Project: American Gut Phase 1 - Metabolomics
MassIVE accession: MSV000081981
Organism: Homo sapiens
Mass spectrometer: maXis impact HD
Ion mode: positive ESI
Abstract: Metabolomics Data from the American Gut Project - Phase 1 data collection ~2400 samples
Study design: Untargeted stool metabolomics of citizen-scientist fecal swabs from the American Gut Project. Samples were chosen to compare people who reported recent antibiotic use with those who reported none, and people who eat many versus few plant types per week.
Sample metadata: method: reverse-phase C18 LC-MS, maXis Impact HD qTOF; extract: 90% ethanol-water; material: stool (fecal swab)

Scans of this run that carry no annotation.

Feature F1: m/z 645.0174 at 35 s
Strong: [120.0939 198.0860 341.0249 357.2467 375.1057 382.7755 405.0386 447.9394 456.0663 459.4248 470.7967 476.7846 548.9575 549.7899 574.9402 581.8283 609.0023 624.8695]

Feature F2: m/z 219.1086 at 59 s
Strong: [217.1039]
Medium: [116.9967 163.0272 177.0027 183.1367 188.1007 194.9406 197.9328 206.0455 208.9354]

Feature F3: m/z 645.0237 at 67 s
Strong: [464.7679 559.3317 616.4215 645.0157]
Medium: [262.9580 269.9362 301.0396 435.9852 449.7790 453.7643 481.0057 506.8471 554.2255 557.7724 586.8909 598.9887 600.0870 625.4413]

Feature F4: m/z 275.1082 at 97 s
Strong: [275.1076]
Medium: [84.9604 91.0514 166.9945 256.9077]

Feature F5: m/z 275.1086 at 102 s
Strong: [275.1060]
Medium: [149.1330 210.9483 234.9486 269.9555 270.0027]

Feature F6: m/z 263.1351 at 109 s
Strong: [261.1300 263.1354]
Medium: [84.9623 131.0867 148.8738 163.0726 176.9313 198.9535 204.1022 204.8946 245.1028 256.9165]

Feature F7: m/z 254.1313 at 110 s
Strong: [89.0581 133.0841 239.1474]
Medium: [90.0614 103.0343 121.0497 121.0843 131.0675 152.1027 177.1105 207.1229 254.1324]
Weak: [87.0463 107.0682 134.0906 165.0759 170.0495 235.8603]

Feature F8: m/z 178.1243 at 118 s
Strong: [178.1223]
Medium: [91.0525 119.0471]
Weak: [150.0136]

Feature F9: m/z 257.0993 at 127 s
Strong: [257.0995]
Medium: [158.9233 161.1270 166.9993 182.9257 198.9052 211.9914 216.0662 220.8757 221.1892 232.9309 239.1315 248.0582]
Weak: [128.9836 252.9497]

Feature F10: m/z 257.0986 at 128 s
Strong: [257.0984]
Medium: [139.0790 141.0416 172.9371 192.1047 203.0633 217.9392 232.9207 234.9645 239.1505]
Weak: [161.0524 171.1214 173.0261 238.8885]

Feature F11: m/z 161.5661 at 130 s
Strong: [139.0500 148.0535]
Medium: [100.9870 122.0419 126.0441 129.0716 145.0172 153.1127]

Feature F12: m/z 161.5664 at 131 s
Strong: [126.0433 139.0507 148.0559]
Medium: [84.9593 91.0216 104.0280 113.0342 114.9701 117.0389 122.0289 133.0622 135.0507 143.0007 145.0171 151.0415 155.9704]

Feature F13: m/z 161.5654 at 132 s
Strong: [126.0432 139.0516 145.0135 148.0563]
Medium: [82.0144 91.0219 99.1115 113.0326 114.9509 122.0384 135.0522 137.0104 137.9636 140.0517 142.9986 147.8727 147.9984 148.0271]

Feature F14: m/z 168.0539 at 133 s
Strong: [168.0555]
Medium: [84.9581 91.0236 117.0376 125.9820 126.0421 133.0207 139.0478 143.9948 146.0385 148.0573 162.0083]
Weak: [103.9523 104.0311 106.9778 107.9250 126.9439 149.9622]

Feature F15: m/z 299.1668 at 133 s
Strong: [283.1745]
Medium: [87.0434 89.0583 103.0368 133.0856 177.1115 178.1131]
Weak: [195.1239 284.1747]

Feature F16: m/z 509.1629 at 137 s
Strong: [509.1605]
Medium: [139.0069 223.0652 239.0817 284.9918 292.9404 307.1379 327.2025 338.7881 415.1917 416.9405 423.0471 447.5269 454.8247 467.1514 470.6999 476.2742 476.8732]

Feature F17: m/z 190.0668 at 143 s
Strong: [190.0668]
Medium: [139.0544 161.0630 163.0297 168.0566]
Weak: [113.0316 117.0378 144.0515 145.0159 155.0480 167.9773 177.0427]

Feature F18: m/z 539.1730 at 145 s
Strong: [539.1740]
Medium: [257.9472 260.1036 270.9174 337.0621 375.0193 379.0386 419.2245 437.3582 439.2401 455.0572 465.7470 472.8191 484.0277 492.9960 510.7285 536.3098 537.2087]

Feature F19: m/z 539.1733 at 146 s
Strong: [539.1782]
Medium: [223.0687 247.0273 258.9139 277.1718 280.1105 339.7676 346.3530 378.8002 380.1503 400.8300 419.2298 458.1292 497.5461 501.0237 523.2528 536.6943 537.1644]

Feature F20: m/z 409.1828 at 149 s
Strong: [407.1891 409.1852]

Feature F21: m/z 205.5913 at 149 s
Strong: [161.0626 183.0769]
Medium: [108.0426 123.1164 126.0461 133.0127 145.0162 148.0589 150.0262 152.0573 156.0102 160.0553 163.0268 169.1152 171.9828 181.0337 182.0159 200.9938]

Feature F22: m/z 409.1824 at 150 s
Strong: [407.1888 409.1829]
Medium: [349.1805]

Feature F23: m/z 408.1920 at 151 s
Strong: [349.1837 408.1907]
Medium: [350.1871]

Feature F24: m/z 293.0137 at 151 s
Strong: [293.0158]
Medium: [112.9969 186.9642 202.8790 237.1492 239.1686 246.9095 251.0451 253.1019 265.0542 286.8524 287.0225 288.0228]
Weak: [137.1339]

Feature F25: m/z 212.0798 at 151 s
Strong: [212.0802]
Medium: [143.9960 157.9988 161.0643 168.0548 183.0747 190.0748 204.0800]
Weak: [126.0442 148.0535 176.9757 179.0023 183.0402 191.0472 193.0495]

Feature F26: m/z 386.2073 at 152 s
Strong: [89.0580 133.0844 177.1101 371.2284]
Medium: [103.0376 131.0711 147.0645 175.0979 191.0907 221.1346 339.2000 372.2296]
Weak: [121.0890 134.0878 195.1239 237.1324 283.1795 327.2021]

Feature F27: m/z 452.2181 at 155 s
Strong: [452.2243]
Medium: [98.0618 135.0896 239.1418 306.1176 310.0512 312.8700 313.1978 318.0976 324.2409 349.1807 359.1107 363.1562 365.1274 374.8907 406.2216 407.1894 411.9882]

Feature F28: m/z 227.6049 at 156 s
Strong: [139.0520 161.0660 183.0770 205.0896 207.0548]
Medium: [118.9849 141.0423 145.0151 152.0584 161.0091 162.0640 163.0275 174.0719 181.0381 189.0432 196.0842 206.0967 225.0632]

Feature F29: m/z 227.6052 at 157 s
Strong: [161.0638 205.0909 207.0527]
Medium: [89.0599 99.0435 108.0439 126.0402 139.0486 145.0161 158.9265 163.0272 174.0748 183.0758 189.0425 196.0890 209.1232 225.0666 226.0629]

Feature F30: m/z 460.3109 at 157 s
Strong: [460.3109]
Medium: [89.0590 133.0854 161.0455 221.1451 259.8196 265.1778 280.9223 300.7368 327.1873 371.2404 391.1183 408.2743 413.1121 415.2589 416.2542 437.1049 443.2125]

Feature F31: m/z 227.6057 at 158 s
Strong: [139.0487 145.0145 161.0625 183.0786 186.9541 205.0904 207.0522]
Medium: [126.0439 146.9574 148.0527 152.0503 162.0410 163.0333 163.0560 174.0735 202.9901 204.8736 205.0565]

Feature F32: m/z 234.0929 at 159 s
Strong: [234.0918]
Medium: [126.0443 138.9213 139.0531 159.0494 161.0647 163.0298 169.0518 174.0727 181.0387 183.0537 183.0828 190.1371 205.0941 210.8987 212.0742 215.8761 218.0214]

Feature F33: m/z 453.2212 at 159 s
Strong: [451.2142]
Medium: [393.2084 453.2149]

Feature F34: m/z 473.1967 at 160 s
Strong: [473.1959]
Weak: [117.0632 135.1222 139.0765 165.0105 177.1132 264.9528 328.0451 329.1025 365.0190 371.1814 386.0136 397.1624 437.2255 449.9679 463.1826 463.5419 470.2522]

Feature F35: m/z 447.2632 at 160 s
Strong: [429.2332 430.2390]
Medium: [89.0583 103.0373 131.0679 133.0846 147.0662 177.1100 191.0915 221.1368 235.1163 279.1470 341.1796 393.2132 431.2304 447.2661]
Weak: [207.1229 383.2232]

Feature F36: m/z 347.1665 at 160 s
Strong: [345.1513 347.1659]
Medium: [90.9755 145.1177 221.0189 221.0481 239.0284 249.0607 301.8479 308.1233 339.8818]
Weak: [178.9922 184.0622 204.0251 241.0737 288.9199 294.1084 300.9016]

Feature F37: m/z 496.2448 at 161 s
Strong: [224.9458 251.0750 255.0353 283.1070 333.9343 341.1455 344.7694 346.1987 349.1904 372.4114 393.2079 404.9871 406.9197 434.6898 435.1280 437.7714 456.9593 484.0432]

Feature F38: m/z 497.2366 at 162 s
Strong: [495.2412 497.2350]
Weak: [319.1390]

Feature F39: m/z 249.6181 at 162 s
Strong: [161.0639 183.0767 205.0927 227.1031 233.0681]
Medium: [100.9909 139.0522 145.0170 163.0271 174.0694 176.0834 181.0367 189.0424 196.0854 206.0941 207.0535 226.0522 226.9571]

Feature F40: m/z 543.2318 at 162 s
Strong: [497.2242 498.2337]
Medium: [133.0694 145.0167 175.8986 234.0729 251.0761 277.0911 453.2039 512.9173 518.1167 518.9958 523.2635 540.4875 541.2825]
Weak: [189.0461 289.1498 481.2869]

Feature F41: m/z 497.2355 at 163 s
Strong: [495.2409 497.2351]
Medium: [437.2314]

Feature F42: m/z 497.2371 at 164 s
Strong: [495.2404]
Medium: [437.2367 497.2380]

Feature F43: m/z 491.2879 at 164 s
Strong: [103.0373 133.0836 473.2587]
Medium: [87.0423 89.0577 131.0684 147.0652 177.1112 191.0915 235.1189 279.1439 437.2362 455.2515 474.2662 491.2910]
Weak: [221.1379 367.1923 427.2564]

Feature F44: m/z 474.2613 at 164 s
Strong: [89.0582 133.0845 459.2795]
Medium: [177.1107 221.1378 460.2835]
Weak: [103.0386 371.2254 415.2535]

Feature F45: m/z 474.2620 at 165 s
Strong: [89.0585 133.0851 459.2796]
Medium: [103.0375 177.1110 221.1356 460.2823]
Weak: [265.1630 309.1863 371.2274]

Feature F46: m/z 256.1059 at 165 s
Strong: [256.1069]
Medium: [116.9599 125.1054 139.0519 145.0053 154.0537 156.0064 159.0467 159.0792 161.0645 177.0404 183.0751 197.1102 200.0674 203.0770 227.0995 233.0608 239.1586]

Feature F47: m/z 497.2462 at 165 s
Strong: [495.2405]
Medium: [437.2357 497.2416]

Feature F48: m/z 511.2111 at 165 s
Strong: [509.2232 511.2170]
Medium: [223.0460 359.2466 393.2199 417.2530 451.2083 452.2191 453.1703 509.1721]
Weak: [159.0731 207.0536 239.0892 323.3261 385.1210 409.1826 424.0009 497.0514]

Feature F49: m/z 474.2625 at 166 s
Strong: [89.0580 133.0845 459.2811]
Medium: [103.0371 177.1104 221.1368 265.1632 460.2848 474.2586]
Weak: [87.0425 104.0406 134.0876 191.0851 235.1152 309.1859 371.2283 415.2544 427.2465]

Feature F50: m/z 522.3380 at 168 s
Strong: [89.0584 133.0847 503.3061 520.3333]
Medium: [177.1110 221.1365 504.3102]
Weak: [87.0432 134.0883 309.1913 459.2809 505.3141 522.3402]

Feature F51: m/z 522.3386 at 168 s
Strong: [89.0585 133.0851 503.3066 520.3326]
Medium: [177.1112 221.1373 504.3095]
Weak: [87.0427 265.1646 505.3132 522.3381]

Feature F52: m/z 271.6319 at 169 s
Strong: [207.0535 227.1033 249.1165 251.0789]
Medium: [145.0167 148.0571 161.0640 163.0266 174.0757 181.0386 183.0793 184.0759 189.0433 205.0911 206.0959 218.0971 233.0691 259.0843]

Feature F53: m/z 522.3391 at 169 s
Strong: [89.0587 133.0848 503.3065 520.3334]
Medium: [177.1121 221.1376 504.3098]
Weak: [505.3116 522.3371]

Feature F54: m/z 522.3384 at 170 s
Strong: [89.0581 133.0843 503.3054 520.3323]
Medium: [177.1118 221.1368 504.3103 505.3116 522.3374]
Weak: [87.0428 90.0629]

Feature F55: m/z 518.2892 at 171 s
Strong: [89.0577 133.0844 503.3051]
Medium: [103.0381 134.0903 147.0626 177.1110 221.1383 415.2589 504.3090]
Weak: [87.0440 131.0680 191.0944 309.1923 327.1999 459.2792]

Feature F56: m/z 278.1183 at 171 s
Strong: [278.1199]
Medium: [94.0702 124.9873 149.0221 153.1244 177.0537 177.1102 181.0593 183.0726 207.0558 217.0899 221.0681 227.1125 230.9640 249.0470 263.0984 263.2347 264.9201]

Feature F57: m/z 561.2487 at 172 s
Strong: [561.2463]
Medium: [113.0600 177.0495 239.0877 341.8640 451.0601 487.0285 503.3041 517.2027]
Weak: [89.0609 125.0597 237.0704 251.0230 261.0974 368.7857 502.8866 509.8292 522.1345]

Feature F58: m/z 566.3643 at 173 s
Strong: [547.3318 564.3588]
Medium: [89.0585 133.0845 177.1116 548.3353 566.3629]
Weak: [221.1371 549.3379]

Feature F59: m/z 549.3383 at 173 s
Strong: [89.0582 133.0847 177.1110 547.3325]
Medium: [131.0684 134.0876 175.0949 221.1378 265.1631 309.1914 503.3071 549.3397]
Weak: [87.0415 90.0617 178.1135 327.2007 353.2154 459.2770]

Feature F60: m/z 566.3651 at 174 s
Strong: [547.3325 564.3586]
Medium: [89.0584 133.0847 177.1114 548.3357 566.3634]
Weak: [221.1374 549.3362]

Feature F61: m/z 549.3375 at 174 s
Strong: [89.0583 133.0847 177.1109 547.3331]
Medium: [87.0431 175.0956 221.1366 265.1620 309.1899 353.2171]
Weak: [131.0696 134.0887 178.1167 283.1770 397.2434 459.2805 503.3029 549.3400]

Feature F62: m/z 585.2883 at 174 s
Strong: [583.2948 585.2886]
Weak: [525.2824]

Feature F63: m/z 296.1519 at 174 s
Strong: [294.1420 296.1518]
Medium: [120.0456 129.0558 162.0695 163.0050 177.1094 193.0628 221.0962 250.1100 265.1240 273.1279 274.1619]
Weak: [133.0797 152.0997 174.0737 191.0683 279.0604]

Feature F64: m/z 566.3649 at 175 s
Strong: [89.0583 133.0850 547.3325 564.3586]
Medium: [177.1110 548.3361 566.3639]
Weak: [221.1351 549.3408]

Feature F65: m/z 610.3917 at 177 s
Strong: [591.3580 608.3854]
Medium: [89.0585 133.0846 177.1106 592.3610 610.3894]

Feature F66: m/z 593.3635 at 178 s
Strong: [89.0584 133.0849 177.1109 591.3584]
Medium: [221.1368 265.1649 309.1909 353.2168 593.3625]
Weak: [87.0429 131.0695 134.0889 175.0949 178.1158 327.1976 441.2631 547.3267]

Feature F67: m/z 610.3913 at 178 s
Strong: [591.3599 608.3863]
Medium: [89.0587 133.0853 177.1117 592.3632 610.3916]
Weak: [221.1367]

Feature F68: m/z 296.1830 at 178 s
Strong: [89.0584 124.0802 133.0834 177.1116]
Medium: [79.9746 102.0676 103.0748 111.0718 155.0930 190.1129 221.1385 276.1250 283.1772]
Weak: [81.0668 87.0450 168.1045 272.0881 285.9627]

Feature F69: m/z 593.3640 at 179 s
Strong: [89.0583 133.0849 177.1111 591.3603]
Medium: [87.0428 134.0883 175.0948 221.1374 265.1648 309.1916 593.3612]
Weak: [131.0686 178.1148 353.2158 397.2445 441.2680 547.3320]

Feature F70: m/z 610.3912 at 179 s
Strong: [591.3578 608.3849]
Medium: [89.0586 133.0849 177.1110 592.3605 610.3938]

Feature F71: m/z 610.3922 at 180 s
Strong: [591.3577 608.3847]
Medium: [89.0589 133.0842 177.1110 592.3617]
Weak: [221.1350 309.1964 593.3680 610.3926]

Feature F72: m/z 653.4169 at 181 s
Strong: [89.0585 133.0851 177.1112 635.3857 653.4171]
Medium: [87.0435 131.0678 221.1360 636.3851 637.3874]
Weak: [175.0953 265.1660 591.3638]

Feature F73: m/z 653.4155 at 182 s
Strong: [89.0584 133.0846 635.3856 653.4153]
Medium: [87.0430 131.0675 177.1112 221.1369 636.3894 637.3939]
Weak: [90.0611 134.0886 175.0976 265.1651 309.1910]

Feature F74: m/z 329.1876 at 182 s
Strong: [89.0586 133.0855 144.0775 166.0915 177.1109]
Medium: [80.0577 121.0900 134.0859 145.0787 162.1390 178.1139 188.0998 210.1173 221.1330 233.0667 283.1784 305.1348 327.1980]
